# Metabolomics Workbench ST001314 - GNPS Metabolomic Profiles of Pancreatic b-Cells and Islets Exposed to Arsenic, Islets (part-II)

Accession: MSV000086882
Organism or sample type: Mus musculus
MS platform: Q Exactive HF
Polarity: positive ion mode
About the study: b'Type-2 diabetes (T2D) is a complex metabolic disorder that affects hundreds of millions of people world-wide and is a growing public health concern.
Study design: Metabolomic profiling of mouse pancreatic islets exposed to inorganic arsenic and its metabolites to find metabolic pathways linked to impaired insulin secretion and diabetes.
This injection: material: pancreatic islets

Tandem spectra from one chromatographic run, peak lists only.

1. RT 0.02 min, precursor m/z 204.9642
**VS above 60% of base peak** 190.996
**S 25-60%** 84.960, 163.003
**M 5-25%** 98.987, 121.101, 144.992, 164.041, 172.945, 172.986, 175.000, 176.980, 177.957, 186.931, 186.964, 187.000, 190.957, 191.973, 192.964

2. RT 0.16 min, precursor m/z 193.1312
**VS above 60% of base peak** 84.959, 132.972, 135.043, 146.996, 164.980, 165.009, 178.953
**S 25-60%** 100.992, 116.974, 146.968, 147.966, 174.990, 183.018
**M 5-25%** 58.065, 90.948, 118.943, 160.966, 179.955

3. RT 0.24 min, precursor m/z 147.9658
**VS above 60% of base peak** 84.960
**M 5-25%** 102.970, 106.992, 111.023, 121.027, 125.003
**W below 5%** 88.076, 88.952, 97.007, 103.939, 120.045, 120.980, 121.010, 130.028, 139.018

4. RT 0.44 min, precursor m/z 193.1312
**VS above 60% of base peak** 84.960, 132.971, 135.044, 146.968, 164.981, 165.009, 178.959
**S 25-60%** 90.948, 100.991, 116.975, 146.996, 147.967, 160.964, 174.991, 179.956, 183.018, 193.128
**M 5-25%** 56.965

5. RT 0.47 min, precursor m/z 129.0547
**VS above 60% of base peak** 119.031
**M 5-25%** 84.960, 86.993, 92.950, 101.020, 105.004, 115.015, 120.032
**W below 5%** 82.929, 83.009, 84.045, 84.944, 100.939, 111.081, 113.018, 123.889

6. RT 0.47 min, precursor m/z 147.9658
**VS above 60% of base peak** 84.960
**M 5-25%** 102.970
**W below 5%** 88.952, 106.005, 111.023, 120.981, 121.028, 125.003

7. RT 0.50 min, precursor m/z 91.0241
**VS above 60% of base peak** 72.937
**W below 5%** 55.935, 77.009

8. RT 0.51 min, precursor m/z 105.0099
**VS above 60% of base peak** 68.982, 86.993
**M 5-25%** 69.983, 87.994
**W below 5%** 86.955

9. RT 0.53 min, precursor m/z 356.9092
**VS above 60% of base peak** 90.977, 220.934
**S 25-60%** 288.921
**W below 5%** 106.950, 221.939

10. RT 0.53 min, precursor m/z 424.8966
**VS above 60% of base peak** 90.977, 220.934, 288.921
**W below 5%** 106.950, 158.963, 216.937, 216.981, 220.972

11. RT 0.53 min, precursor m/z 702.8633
**VS above 60% of base peak** 226.951
**S 25-60%** 90.977, 158.964
**M 5-25%** 294.939, 362.926, 430.914
**W below 5%** 227.954

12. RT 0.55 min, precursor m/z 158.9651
**VS above 60% of base peak** 90.977, 91.980
**M 5-25%** 92.981

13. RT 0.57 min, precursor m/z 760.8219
**VS above 60% of base peak** 80.948, 90.977, 216.922, 283.070
**S 25-60%** 96.922, 158.964, 206.894, 226.951, 244.871
**M 5-25%** 82.945, 98.919, 196.865, 198.863, 208.892, 218.919, 254.824, 256.822, 264.854

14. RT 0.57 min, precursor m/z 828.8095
**VS above 60% of base peak** 80.948, 216.922, 283.069
**S 25-60%** 90.977, 96.922, 158.964, 196.865, 206.894, 226.951, 254.824, 256.821
**M 5-25%** 82.945, 98.919, 198.863, 208.890, 244.871, 264.853, 382.765

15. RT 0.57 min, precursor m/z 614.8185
**VS above 60% of base peak** 80.948, 216.923
**S 25-60%** 90.977, 96.922, 158.964, 226.951, 244.871, 283.070
**M 5-25%** 82.945, 98.919, 196.865, 198.862, 206.894, 254.824, 256.821, 302.828, 304.826, 342.867

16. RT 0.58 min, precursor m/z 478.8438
**VS above 60% of base peak** 239.107, 244.870, 283.070, 302.830
**S 25-60%** 186.912, 240.108, 246.867, 277.060, 299.044, 301.041, 304.828
**M 5-25%** 96.922, 112.895, 169.986, 180.903, 185.959, 241.101, 261.086

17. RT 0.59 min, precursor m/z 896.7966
**VS above 60% of base peak** 283.069
**M 5-25%** 261.089, 284.073, 285.071, 299.043, 417.718

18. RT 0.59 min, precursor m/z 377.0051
**VS above 60% of base peak** 261.088, 283.070
**M 5-25%** 164.929, 341.029
**W below 5%** 80.948, 82.945, 157.132, 168.857, 186.913, 199.994, 217.766, 244.868, 261.136, 262.092, 284.073

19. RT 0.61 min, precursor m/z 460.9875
**VS above 60% of base peak** 283.070
**M 5-25%** 164.930, 284.072, 425.010
**W below 5%** 169.986, 285.068, 288.860, 306.871

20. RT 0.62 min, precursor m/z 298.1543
**VS above 60% of base peak** 164.929
**S 25-60%** 136.062
**M 5-25%** 60.056, 178.009, 180.903, 199.992, 214.007, 239.106, 255.040, 256.865
**W below 5%** 104.109, 152.960, 178.945, 240.911

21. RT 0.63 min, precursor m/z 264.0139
**VS above 60% of base peak** 82.945, 98.975, 158.997, 206.055
**S 25-60%** 144.981, 146.982, 162.992, 166.914, 168.964, 177.007, 205.003, 228.037
**M 5-25%** 80.948, 116.986, 148.035, 164.925, 204.056, 223.013

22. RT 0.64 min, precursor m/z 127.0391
**VS above 60% of base peak** 127.037
**S 25-60%** 69.034, 81.034, 109.028
**M 5-25%** 53.039, 71.049, 81.070, 82.065, 83.012, 83.086, 90.903, 97.028, 99.044, 108.914
**W below 5%** 55.018, 85.028

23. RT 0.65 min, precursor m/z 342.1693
**VS above 60% of base peak** 164.929
**S 25-60%** 283.070, 288.860, 306.864
**M 5-25%** 80.948, 186.912, 239.107, 266.874, 284.072, 284.885, 285.065
**W below 5%** 82.945, 104.106, 204.922, 222.882, 224.877, 244.865, 246.867

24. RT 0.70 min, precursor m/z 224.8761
**VS above 60% of base peak** 164.921
**M 5-25%** 115.037, 166.916, 188.959, 206.890, 206.954
**W below 5%** 80.948, 82.945, 96.921, 98.919, 98.984, 104.992, 144.996, 188.924, 194.955, 210.949

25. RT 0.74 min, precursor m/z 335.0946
**VS above 60% of base peak** 335.094
**M 5-25%** 123.055, 277.051, 295.063
**W below 5%** 80.947, 82.945, 97.028, 164.923, 172.949, 203.053, 214.894, 256.860, 316.977, 317.053

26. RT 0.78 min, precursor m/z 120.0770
**VS above 60% of base peak** 84.960
**M 5-25%** 61.040, 102.091, 102.970
**W below 5%** 58.065, 71.952, 97.007, 111.023

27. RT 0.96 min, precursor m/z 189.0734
**VS above 60% of base peak** 174.989, 189.073
**M 5-25%** 82.942, 84.960, 90.947, 118.964, 126.091, 132.978, 133.949, 142.936, 144.998, 146.957, 146.995, 156.978, 161.982, 170.914, 170.990, 175.962

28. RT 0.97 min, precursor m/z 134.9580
**VS above 60% of base peak** 84.960
**M 5-25%** 102.970
**W below 5%** 91.600, 117.158

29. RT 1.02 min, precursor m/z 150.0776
**VS above 60% of base peak** 104.963
**S 25-60%** 72.937, 90.948, 122.974
**M 5-25%** 56.942, 74.953, 88.932, 88.968, 102.948, 105.935, 106.943, 108.958, 118.943, 123.945, 132.958, 136.953, 150.078
**W below 5%** 86.953

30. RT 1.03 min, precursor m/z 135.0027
**VS above 60% of base peak** 84.960
**M 5-25%** 87.100, 102.971

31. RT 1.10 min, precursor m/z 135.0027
**VS above 60% of base peak** 84.960
**M 5-25%** 90.481
**W below 5%** 70.112

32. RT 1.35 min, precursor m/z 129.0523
**VS above 60% of base peak** 84.044
**M 5-25%** 129.052
**W below 5%** 98.109

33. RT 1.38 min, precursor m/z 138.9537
**VS above 60% of base peak** 121.040
**M 5-25%** 84.959
**W below 5%** 65.969, 88.953, 91.941

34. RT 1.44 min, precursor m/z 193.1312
**VS above 60% of base peak** 132.971, 135.044, 164.980, 165.010
**S 25-60%** 84.960, 90.948, 100.991, 116.975, 146.968, 146.997, 150.980, 160.965, 174.992, 178.958, 183.018, 193.129
**M 5-25%** 128.987, 147.966

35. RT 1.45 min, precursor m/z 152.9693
**VS above 60% of base peak** 84.960
**M 5-25%** 102.970
**W below 5%** 88.952, 90.948, 91.940, 97.008, 104.948, 106.964, 106.991, 110.035, 111.023, 116.985, 120.981, 125.003, 134.996, 135.944

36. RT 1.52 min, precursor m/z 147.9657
**VS above 60% of base peak** 84.960
**M 5-25%** 97.008, 102.970, 106.993, 111.023, 121.029, 125.002
**W below 5%** 78.997, 88.076, 88.952, 93.013, 120.045, 120.981, 121.010, 121.951, 130.031, 139.019, 140.137

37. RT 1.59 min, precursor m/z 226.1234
**VS above 60% of base peak** 180.118
**S 25-60%** 162.084, 179.111, 226.123
**M 5-25%** 90.976, 134.090, 135.097, 136.069, 144.997, 161.102, 163.090, 181.918, 199.011, 199.929, 208.961, 212.964
**W below 5%** 161.076, 181.121

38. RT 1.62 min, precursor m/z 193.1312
**VS above 60% of base peak** 84.959, 132.971, 135.044, 164.980, 165.012, 174.991, 178.959
**S 25-60%** 100.991, 116.975, 146.967, 146.996, 160.964, 165.044, 175.029, 183.018, 193.128
**M 5-25%** 90.947, 128.986

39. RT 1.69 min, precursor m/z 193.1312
**VS above 60% of base peak** 84.959, 135.044, 164.982, 165.008
**S 25-60%** 100.991, 116.975, 132.972, 146.969, 146.998, 160.965, 174.992, 178.959, 183.018
**M 5-25%** 90.948, 128.986, 147.968, 148.964, 175.028

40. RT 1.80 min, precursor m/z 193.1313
**VS above 60% of base peak** 135.044
**S 25-60%** 165.009
**M 5-25%** 58.065, 84.960, 90.947, 100.991, 116.975, 128.986, 132.973, 146.968, 146.997, 160.964, 164.981, 174.991, 178.960, 179.955, 183.018, 193.128

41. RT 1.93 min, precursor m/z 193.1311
**VS above 60% of base peak** 135.044, 164.980, 178.959
**S 25-60%** 84.960, 100.990, 116.975, 132.972, 146.967, 146.996, 160.964, 165.009, 174.991, 183.018
**M 5-25%** 90.947, 118.942, 128.986, 136.953, 150.979

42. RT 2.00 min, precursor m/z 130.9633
**VS above 60% of base peak** 86.096
**S 25-60%** 84.960
**M 5-25%** 102.970, 116.965
**W below 5%** 54.947, 70.065, 70.942, 88.075, 88.952, 112.971, 116.948, 120.980

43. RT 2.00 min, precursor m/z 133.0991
**VS above 60% of base peak** 56.942, 87.100, 90.948, 104.963
**S 25-60%** 72.937, 74.953, 86.096, 118.943
**M 5-25%** 86.953, 88.022, 88.932, 88.968, 102.948, 122.973, 133.098
**W below 5%** 50.039, 106.944

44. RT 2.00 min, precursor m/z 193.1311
**VS above 60% of base peak** 84.960, 132.971, 135.044, 164.980, 165.009, 178.959
**S 25-60%** 90.948, 100.991, 116.975, 146.969, 146.996, 160.967, 174.991, 183.018, 193.128
**M 5-25%** 136.954, 147.967, 150.982

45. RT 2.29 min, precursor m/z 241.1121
**VS above 60% of base peak** 150.085
**S 25-60%** 183.912
**M 5-25%** 201.923, 219.933, 227.938, 241.109
**W below 5%** 55.935, 74.024, 84.960, 151.090, 181.046, 192.966, 196.922, 203.938, 213.922, 222.977, 223.907, 229.917

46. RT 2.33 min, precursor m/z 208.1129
**VS above 60% of base peak** 208.113
**S 25-60%** 162.108
**M 5-25%** 135.097, 161.101
**W below 5%** 52.025, 84.959, 134.091, 147.966, 149.060, 162.969, 163.001, 163.111, 178.949, 189.096, 190.104, 190.951, 190.995, 194.941

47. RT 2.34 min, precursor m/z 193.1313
**VS above 60% of base peak** 84.959, 132.971, 135.044, 164.981, 165.008
**S 25-60%** 100.991, 116.976, 146.969, 146.997, 148.966, 150.980, 160.967, 174.991, 178.959, 183.018, 193.129
**M 5-25%** 90.948, 147.968

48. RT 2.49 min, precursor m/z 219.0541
**VS above 60% of base peak** 191.059
**S 25-60%** 143.038, 161.048, 172.952, 205.010, 209.069
**M 5-25%** 84.960, 136.932, 154.942, 173.051, 182.902, 186.997, 190.961, 190.996, 200.946, 201.008, 203.143, 206.981

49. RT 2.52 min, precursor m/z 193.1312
**VS above 60% of base peak** 132.971, 135.044
**S 25-60%** 84.960, 116.975, 146.968, 150.981, 160.967, 164.980, 165.008, 178.961, 178.974
**M 5-25%** 90.948, 100.991, 146.996, 147.966, 148.965, 183.018, 193.129

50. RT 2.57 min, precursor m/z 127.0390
**VS above 60% of base peak** 113.019, 127.035
**M 5-25%** 82.065, 99.003, 109.028
**W below 5%** 53.039, 57.045, 81.033, 81.070, 95.008, 97.008, 99.044, 109.064, 110.023, 111.023

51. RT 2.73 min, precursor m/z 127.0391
**VS above 60% of base peak** 113.019
**M 5-25%** 84.044, 95.007, 99.003, 109.027, 111.022
**W below 5%** 57.045, 80.992, 81.069, 82.064, 97.006, 100.075, 110.024, 111.005

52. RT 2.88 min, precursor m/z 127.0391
**VS above 60% of base peak** 113.019
**S 25-60%** 127.035
**M 5-25%** 99.003
**W below 5%** 57.045, 57.968, 59.978, 78.996, 80.992, 81.069, 82.065, 95.007, 97.007, 99.092, 109.028, 110.022, 111.022, 125.038

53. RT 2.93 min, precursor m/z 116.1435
**VS above 60% of base peak** 84.960
**M 5-25%** 102.970, 116.143
**W below 5%** 56.965, 70.065, 71.952, 74.096, 88.076

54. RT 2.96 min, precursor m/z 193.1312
**VS above 60% of base peak** 132.972, 135.044
**S 25-60%** 116.976, 160.966, 164.979, 178.973
**M 5-25%** 58.065, 72.937, 84.960, 103.939, 105.958, 146.968, 147.966, 148.965, 150.982, 165.008, 165.978, 193.129

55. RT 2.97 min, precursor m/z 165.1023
**VS above 60% of base peak** 104.963
**S 25-60%** 74.953, 88.968, 132.958
**M 5-25%** 56.942, 72.937, 86.953, 90.948, 100.932, 102.948, 118.943, 122.974, 150.969
**W below 5%** 88.932, 89.940, 106.979, 120.081, 136.953

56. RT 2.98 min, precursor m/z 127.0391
**VS above 60% of base peak** 113.019
**M 5-25%** 99.003, 109.027, 111.024
**W below 5%** 57.045, 80.994, 81.069, 82.064, 95.008, 97.007, 100.075

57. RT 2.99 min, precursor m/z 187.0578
**VS above 60% of base peak** 172.992
**S 25-60%** 116.966, 144.998, 187.057
**M 5-25%** 80.945, 98.956, 130.982, 131.953, 144.961, 146.977, 154.984, 159.985, 173.994
**W below 5%** 106.944, 108.959, 141.015, 144.015, 159.013

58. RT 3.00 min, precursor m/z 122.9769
**VS above 60% of base peak** 95.049
**S 25-60%** 72.937, 90.948, 113.017
**M 5-25%** 67.053, 79.053, 80.048, 81.068, 84.958, 86.954, 86.964, 90.902, 95.084, 96.044, 97.007, 99.002, 104.961, 106.943

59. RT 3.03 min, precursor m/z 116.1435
**VS above 60% of base peak** 84.960
**M 5-25%** 102.970, 116.143
**W below 5%** 56.965, 70.065, 71.952, 74.096, 88.076

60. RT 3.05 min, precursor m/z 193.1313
**VS above 60% of base peak** 132.972, 135.044
**S 25-60%** 84.960, 116.976, 147.966, 150.981, 160.965, 164.979, 165.008, 178.973
**M 5-25%** 90.948, 103.939, 105.958, 136.953, 146.968, 148.964, 165.976, 193.131

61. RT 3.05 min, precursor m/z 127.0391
**VS above 60% of base peak** 113.019
**M 5-25%** 95.008, 99.003
**W below 5%** 57.045, 80.992, 81.069, 82.064, 97.006, 109.027, 111.022

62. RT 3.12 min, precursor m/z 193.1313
**VS above 60% of base peak** 132.972, 135.044, 178.972
**S 25-60%** 84.960, 116.977, 146.968, 147.966, 148.964, 150.977, 160.965, 164.980, 165.976, 193.131
**M 5-25%** 58.065, 72.937, 90.947, 146.995, 165.008

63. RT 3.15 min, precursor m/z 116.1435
**VS above 60% of base peak** 84.960
**M 5-25%** 102.970, 116.143
**W below 5%** 56.965, 70.065, 71.952, 74.096, 88.076

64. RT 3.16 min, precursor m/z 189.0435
**VS above 60% of base peak** 174.990
**S 25-60%** 118.962, 146.994
**M 5-25%** 82.942, 84.960, 110.957, 116.054, 132.978, 133.950, 142.938, 143.972, 144.998, 146.958, 148.973, 156.980, 161.981, 170.990, 175.961

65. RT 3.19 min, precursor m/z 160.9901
**VS above 60% of base peak** 146.993, 159.014
**S 25-60%** 96.938, 132.955, 132.981
**M 5-25%** 84.959, 92.950, 98.959, 114.948, 115.014, 116.965, 118.964, 129.031, 130.982, 133.065, 144.998, 146.973, 147.023

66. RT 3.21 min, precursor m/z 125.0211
**VS above 60% of base peak** 111.023
**S 25-60%** 88.953
**M 5-25%** 79.054, 93.013, 97.007, 106.963
**W below 5%** 53.060, 56.049, 63.005, 92.900

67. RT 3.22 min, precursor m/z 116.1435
**VS above 60% of base peak** 84.960
**M 5-25%** 102.970, 116.143
**W below 5%** 56.965, 70.065, 71.952, 74.097, 88.076

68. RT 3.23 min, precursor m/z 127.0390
**VS above 60% of base peak** 113.019
**M 5-25%** 99.003, 111.022
**W below 5%** 57.045, 80.992, 81.070, 82.064, 95.007, 97.007, 100.075, 109.028, 121.923

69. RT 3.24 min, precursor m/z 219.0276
**VS above 60% of base peak** 205.011
**M 5-25%** 84.959, 154.939, 172.952, 173.012, 175.001, 186.999, 190.956, 190.996, 206.980, 219.027
**W below 5%** 136.932, 156.990, 172.984, 182.901, 186.961, 189.013, 203.143

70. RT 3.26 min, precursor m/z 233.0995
**VS above 60% of base peak** 233.100
**M 5-25%** 84.960, 129.052, 158.927, 172.951, 205.003, 218.946, 219.025
**W below 5%** 154.941, 176.937, 182.903, 184.913, 186.993, 187.028, 192.963, 200.947, 204.934, 222.942

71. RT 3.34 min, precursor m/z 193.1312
**VS above 60% of base peak** 132.970, 135.043, 160.965, 178.972
**S 25-60%** 72.937, 84.960, 90.948, 105.958, 116.977, 146.969, 147.965, 148.964, 150.977, 164.981, 165.009, 165.977, 193.134
**M 5-25%** 146.996

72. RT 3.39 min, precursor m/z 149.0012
**VS above 60% of base peak** 84.960
**M 5-25%** 102.970, 111.023, 120.981, 121.028, 125.003
**W below 5%** 78.997, 88.953, 90.948, 93.013, 93.070, 97.007, 105.935, 106.992, 117.945, 121.008, 123.945, 139.018

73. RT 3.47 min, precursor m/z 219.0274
**VS above 60% of base peak** 205.011
**M 5-25%** 84.959, 104.053, 154.939, 156.991, 172.952, 173.012, 175.000, 187.000, 190.957, 190.996, 203.144, 206.977, 219.024
**W below 5%** 136.930, 189.016, 191.028, 202.039

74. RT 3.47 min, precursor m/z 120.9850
**VS above 60% of base peak** 79.054, 85.963, 95.049, 105.034
**S 25-60%** 72.937, 104.071
